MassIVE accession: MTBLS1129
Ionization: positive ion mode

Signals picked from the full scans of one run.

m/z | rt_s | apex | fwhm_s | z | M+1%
368.847 | 660 | 5.7e3 | 2 | - | -
229.143 | 660 | 4.2e3 | 1 | - | -
187.928 | 660 | 3.3e3 | 3 | - | -
236.942 | 660 | 5.6e3 | 16 | - | -
323.878 | 660 | 3.4e3 | 31 | - | -
252.962 | 660 | 2.4e3 | 4 | - | -
360.845 | 660 | 1.7e3 | 3 | - | -
257.975 | 661 | 4.0e3 | 6 | - | -
193.928 | 661 | 1.6e3 | 7 | - | -
357.076 | 662 | 1.7e3 | 11 | - | -
355.038 | 663 | 2.2e3 | 8 | - | -
211.951 | 663 | 2.0e3 | 11 | - | -
275.888 | 663 | 1.8e3 | 4 | - | -
156.991 | 664 | 2.3e3 | 28 | - | -
360.851 | 664 | 1.8e3 | 31 | - | -
142.975 | 664 | 6.6e3 | 27 | - | -
219.896 | 664 | 4.4e3 | 10 | - | -
219.899 | 665 | 4.5e3 | 7 | - | -
211.955 | 665 | 1.6e3 | 3 | - | -
339.907 | 666 | 1.5e3 | 24 | - | -
236.939 | 667 | 5.3e3 | 3 | - | -
274.958 | 667 | 2.4e3 | 4 | - | -
279.910 | 667 | 3.8e3 | 13 | - | -
276.899 | 667 | 5.7e3 | 2 | - | -
291.929 | 667 | 2.2e3 | 12 | - | -
341.888 | 668 | 1.9e3 | 14 | - | -
391.858 | 668 | 1.5e3 | 15 | - | -
272.933 | 668 | 2.4e3 | 8 | - | -
356.912 | 668 | 1.7e3 | 10 | - | -
275.888 | 668 | 1.9e3 | 5 | - | -
155.977 | 669 | 3.3e3 | 3 | - | -
220.166 | 669 | 2.0e3 | 6 | - | -
291.963 | 669 | 1.9e3 | 3 | - | -
255.945 | 670 | 7.8e3 | 2 | - | -
355.042 | 670 | 2.3e3 | 36 | - | -
190.966 | 670 | 2.1e3 | 9 | - | -
279.092 | 670 | 5.2e3 | 12 | - | -
234.949 | 671 | 2.5e3 | 6 | - | -
184.005 | 671 | 2.2e3 | 3 | - | -
274.961 | 671 | 2.7e3 | 5 | - | -
252.962 | 671 | 1.7e3 | 3 | - | -
220.169 | 671 | 2.3e3 | 8 | - | -
155.980 | 672 | 3.7e3 | 6 | - | -
211.956 | 672 | 1.8e3 | 6 | - | -
276.895 | 672 | 4.6e3 | 3 | - | -
239.962 | 673 | 2.3e3 | 6 | 1 | 20
111.969 | 674 | 3.8e3 | 3 | - | -
216.089 | 674 | 2.7e3 | 11 | - | -
288.920 | 674 | 2.2e3 | 4 | - | -
220.166 | 674 | 2.5e3 | 5 | - | -
325.915 | 674 | 4.0e3 | 58 | - | -
213.970 | 675 | 1.8e3 | 30 | - | -
274.961 | 676 | 2.7e3 | 4 | - | -
219.005 | 676 | 4.8e3 | 8 | - | -
263.928 | 676 | 1.9e3 | 6 | - | -
211.953 | 676 | 1.8e3 | 9 | - | -
231.910 | 676 | 2.3e3 | 2 | - | -
297.868 | 677 | 1.8e3 | 6 | - | -
279.096 | 677 | 4.2e3 | 3 | - | -
217.997 | 677 | 3.2e3 | 4 | - | -
257.975 | 677 | 6.3e3 | 3 | - | -
279.910 | 678 | 3.7e3 | 3 | - | -
219.896 | 678 | 3.5e3 | 5 | - | -
288.923 | 678 | 1.9e3 | 7 | - | -
111.985 | 678 | 3.1e3 | 2 | - | -
318.897 | 678 | 2.0e3 | 13 | - | -
146.974 | 678 | 2.5e3 | 3 | - | -
254.997 | 679 | 5.4e3 | 17 | - | -
239.969 | 679 | 2.4e3 | 6 | - | -
156.994 | 680 | 1.9e3 | 2 | - | -
263.928 | 680 | 1.8e3 | 2 | - | -
146.978 | 680 | 2.6e3 | 5 | - | -
357.080 | 681 | 2.4e3 | 22 | - | -
234.943 | 681 | 1.7e3 | 3 | - | -
274.961 | 681 | 2.7e3 | 3 | - | -
241.995 | 681 | 1.7e3 | 6 | - | -
114.967 | 681 | 2.7e3 | 36 | - | -
274.965 | 682 | 2.8e3 | 6 | - | -
156.991 | 682 | 1.8e3 | 21 | - | -
255.942 | 682 | 7.3e3 | 3 | - | -
276.895 | 683 | 3.1e3 | 8 | - | -
263.928 | 683 | 2.2e3 | 8 | - | -
266.882 | 683 | 2.1e3 | 6 | - | -
236.942 | 683 | 4.9e3 | 5 | - | -
146.974 | 684 | 2.4e3 | 6 | - | -
309.937 | 684 | 1.9e3 | 25 | - | -
215.924 | 684 | 1.7e3 | 5 | - | -
234.943 | 684 | 1.7e3 | 5 | - | -
279.910 | 685 | 3.8e3 | 2 | - | -
146.978 | 685 | 2.5e3 | 5 | - | -
279.096 | 686 | 4.6e3 | 2 | - | -
276.899 | 686 | 2.8e3 | 4 | - | -
241.995 | 686 | 1.9e3 | 6 | - | -
147.991 | 687 | 2.6e3 | 23 | - | -
211.953 | 687 | 1.8e3 | 22 | - | -
274.961 | 687 | 2.8e3 | 2 | - | -
272.933 | 687 | 2.8e3 | 14 | - | -
239.966 | 688 | 2.5e3 | 3 | - | -
266.882 | 688 | 2.1e3 | 3 | - | -
213.969 | 688 | 1.6e3 | 2 | - | -
275.987 | 689 | 1.8e3 | 8 | - | -
357.080 | 689 | 2.9e3 | 7 | - | -
217.997 | 690 | 2.9e3 | 5 | - | -
350.834 | 690 | 6.3e3 | 1 | - | -
100.113 | 690 | 6.0e3 | 1 | - | -
368.846 | 690 | 5.2e3 | 2 | - | -
488.889 | 690 | 4.5e3 | 3 | - | -
297.924 | 690 | 4.4e3 | 2 | - | -
229.143 | 690 | 2.7e3 | 9 | - | -
302.037 | 690 | 2.2e3 | 1 | - | -
101.949 | 690 | 2.1e3 | 5 | - | -
195.159 | 690 | 1.5e3 | 2 | - | -
247.894 | 691 | 2.4e3 | 2 | - | -
390.879 | 691 | 1.8e3 | 47 | - | -
219.899 | 691 | 2.8e3 | 3 | - | -
239.969 | 691 | 2.5e3 | 2 | - | -
111.985 | 691 | 2.3e3 | 3 | - | -
219.008 | 692 | 4.1e3 | 4 | - | -
248.900 | 692 | 2.3e3 | 24 | - | -
272.936 | 692 | 2.9e3 | 3 | - | -
266.882 | 692 | 1.9e3 | 3 | - | -
220.166 | 693 | 2.7e3 | 2 | 1 | 15
279.910 | 693 | 3.7e3 | 5 | - | -
288.916 | 694 | 1.6e3 | 2 | - | -
308.955 | 694 | 1.9e3 | 23 | - | -
357.076 | 694 | 2.6e3 | 4 | - | -
282.907 | 694 | 1.7e3 | 3 | - | -
275.987 | 694 | 1.9e3 | 5 | - | -
217.997 | 695 | 2.7e3 | 3 | - | -
274.961 | 695 | 3.2e3 | 9 | - | -
272.933 | 695 | 3.1e3 | 1 | - | -
276.899 | 695 | 2.3e3 | 5 | - | -
247.891 | 696 | 2.5e3 | 14 | - | -
167.551 | 696 | 1.6e3 | 2 | - | -
236.942 | 697 | 3.9e3 | 2 | - | -
219.008 | 697 | 3.8e3 | 4 | - | -
216.083 | 697 | 2.6e3 | 3 | - | -
247.894 | 697 | 2.4e3 | 8 | - | -
255.942 | 697 | 7.9e3 | 3 | - | -
266.882 | 697 | 2.0e3 | 3 | - | -
275.987 | 697 | 1.8e3 | 4 | - | -
279.907 | 698 | 4.1e3 | 6 | - | -
184.005 | 698 | 2.1e3 | 4 | - | -
255.000 | 698 | 4.4e3 | 2 | - | -
112.007 | 698 | 2.4e3 | 3 | - | -
213.967 | 698 | 1.6e3 | 2 | - | -
218.000 | 700 | 2.6e3 | 2 | - | -
274.965 | 700 | 3.5e3 | 2 | - | -
219.896 | 700 | 2.7e3 | 4 | - | -
131.975 | 700 | 2.5e3 | 5 | - | -
219.005 | 700 | 3.7e3 | 2 | - | -
215.924 | 700 | 1.8e3 | 5 | - | -
288.923 | 701 | 1.6e3 | 3 | - | -
220.169 | 701 | 2.8e3 | 9 | 1 | 18
219.899 | 701 | 2.8e3 | 3 | - | -
216.089 | 701 | 2.5e3 | 3 | - | -
241.999 | 702 | 2.2e3 | 6 | - | -
266.882 | 702 | 1.9e3 | 2 | - | -
219.008 | 702 | 3.8e3 | 3 | - | -
272.936 | 703 | 2.8e3 | 3 | - | -
276.895 | 703 | 1.9e3 | 14 | - | -
218.000 | 704 | 2.4e3 | 4 | - | -
288.923 | 704 | 1.5e3 | 3 | - | -
236.936 | 704 | 4.0e3 | 3 | - | -
219.896 | 704 | 2.7e3 | 4 | - | -
263.928 | 705 | 2.4e3 | 13 | - | -
266.882 | 705 | 1.9e3 | 2 | - | -
355.043 | 705 | 1.7e3 | 5 | - | -
357.076 | 705 | 3.1e3 | 13 | - | -
258.979 | 706 | 1.9e3 | 21 | - | -
156.991 | 706 | 1.6e3 | 2 | - | -
272.933 | 706 | 2.9e3 | 10 | - | -
216.086 | 707 | 2.6e3 | 6 | - | -
126.993 | 707 | 2.2e3 | 2 | - | -
274.961 | 708 | 3.3e3 | 3 | - | -
279.907 | 708 | 3.3e3 | 3 | - | -
272.936 | 708 | 2.6e3 | 2 | - | -
219.896 | 708 | 2.4e3 | 2 | - | -
259.977 | 708 | 1.6e3 | 3 | - | -
185.559 | 709 | 3.4e3 | 50 | - | -
220.169 | 709 | 2.8e3 | 3 | - | -
279.910 | 709 | 3.8e3 | 3 | - | -
247.891 | 709 | 2.2e3 | 4 | - | -
216.089 | 709 | 2.5e3 | 5 | - | -
219.899 | 710 | 2.2e3 | 5 | - | -
258.979 | 710 | 1.8e3 | 2 | - | -
211.956 | 710 | 1.5e3 | 4 | - | -
220.166 | 710 | 2.9e3 | 7 | - | -
239.969 | 711 | 2.9e3 | 3 | - | -
263.928 | 711 | 2.5e3 | 5 | - | -
297.925 | 711 | 1.6e3 | 12 | - | -
274.961 | 711 | 3.3e3 | 2 | - | -
215.921 | 712 | 1.7e3 | 2 | - | -
272.933 | 712 | 3.2e3 | 4 | - | -
403.913 | 712 | 1.8e3 | 4 | - | -
266.882 | 712 | 1.8e3 | 4 | - | -
272.936 | 713 | 2.7e3 | 4 | - | -
279.910 | 713 | 3.3e3 | 3 | - | -
357.081 | 713 | 3.0e3 | 6 | - | -
325.920 | 714 | 3.2e3 | 8 | - | -
279.907 | 715 | 3.5e3 | 3 | - | -
279.096 | 715 | 4.2e3 | 6 | - | -
219.896 | 716 | 2.2e3 | 4 | - | -
241.995 | 716 | 2.0e3 | 2 | - | -
108.537 | 717 | 4.6e3 | 48 | - | -
272.933 | 717 | 3.0e3 | 3 | - | -
216.086 | 717 | 2.4e3 | 3 | - | -
217.997 | 717 | 2.2e3 | 2 | - | -
322.971 | 718 | 1.9e3 | 50 | - | -
259.974 | 718 | 1.6e3 | 8 | - | -
257.979 | 719 | 1.0e4 | 51 | - | -
